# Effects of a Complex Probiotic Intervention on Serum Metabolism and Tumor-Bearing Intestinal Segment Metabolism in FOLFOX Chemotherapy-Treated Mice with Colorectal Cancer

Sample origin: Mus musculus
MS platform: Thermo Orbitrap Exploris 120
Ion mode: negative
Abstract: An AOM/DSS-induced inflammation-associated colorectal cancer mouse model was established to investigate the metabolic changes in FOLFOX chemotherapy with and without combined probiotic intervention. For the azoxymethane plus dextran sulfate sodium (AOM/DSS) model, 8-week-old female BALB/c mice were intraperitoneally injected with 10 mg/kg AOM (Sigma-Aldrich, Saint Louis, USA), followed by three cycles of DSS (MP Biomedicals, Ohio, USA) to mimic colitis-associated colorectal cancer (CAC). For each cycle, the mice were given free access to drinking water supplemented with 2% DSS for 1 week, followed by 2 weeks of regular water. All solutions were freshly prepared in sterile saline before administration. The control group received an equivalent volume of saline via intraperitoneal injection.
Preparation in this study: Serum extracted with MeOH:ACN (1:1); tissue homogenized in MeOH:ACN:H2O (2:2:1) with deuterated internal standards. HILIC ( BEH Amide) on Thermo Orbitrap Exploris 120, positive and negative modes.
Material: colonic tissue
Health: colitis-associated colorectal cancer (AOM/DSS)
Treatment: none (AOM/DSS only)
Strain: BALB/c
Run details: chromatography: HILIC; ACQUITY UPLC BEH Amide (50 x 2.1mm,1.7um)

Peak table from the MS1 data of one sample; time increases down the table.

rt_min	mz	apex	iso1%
3.42	641.441	1.2e5	-
3.42	846.939	1.0e5	-
3.42	241.216	9.2e4	-
3.44	249.996	3.0e5	-
3.44	202.083	2.3e5	-
3.44	517.451	1.4e5	75
3.44	577.918	1.0e5	-
3.44	544.933	1.0e5	-
3.44	620.436	9.8e4	-
3.44	659.920	9.8e4	-
3.44	758.890	9.7e4	67
3.44	665.403	9.3e4	-
3.44	258.181	8.9e4	-
3.44	671.900	8.2e4	-
3.44	556.914	8.1e4	-
3.45	305.044	2.5e5	-
3.45	145.970	1.8e5	-
3.45	626.936	1.3e5	-
3.45	227.066	1.2e5	-
3.45	225.098	1.1e5	-
3.45	585.934	1.1e5	-
3.45	579.435	9.2e4	-
3.45	126.904	9.0e4	-
3.45	851.885	8.6e4	-
3.45	608.455	8.2e4	-
3.46	232.093	2.8e5	-
3.46	694.423	1.2e5	-
3.46	618.919	1.1e5	-
3.46	629.460	1.1e5	-
3.46	654.920	1.1e5	-
3.47	74.024	8.1e5	-
3.47	200.053	1.8e5	-
3.47	565.938	1.4e5	-
3.47	573.954	1.3e5	-
3.47	156.027	1.3e5	-
3.47	653.422	1.2e5	-
3.47	524.937	1.1e5	-
3.47	600.440	1.1e5	-
3.47	720.890	8.3e4	-
3.48	696.930	1.5e5	-
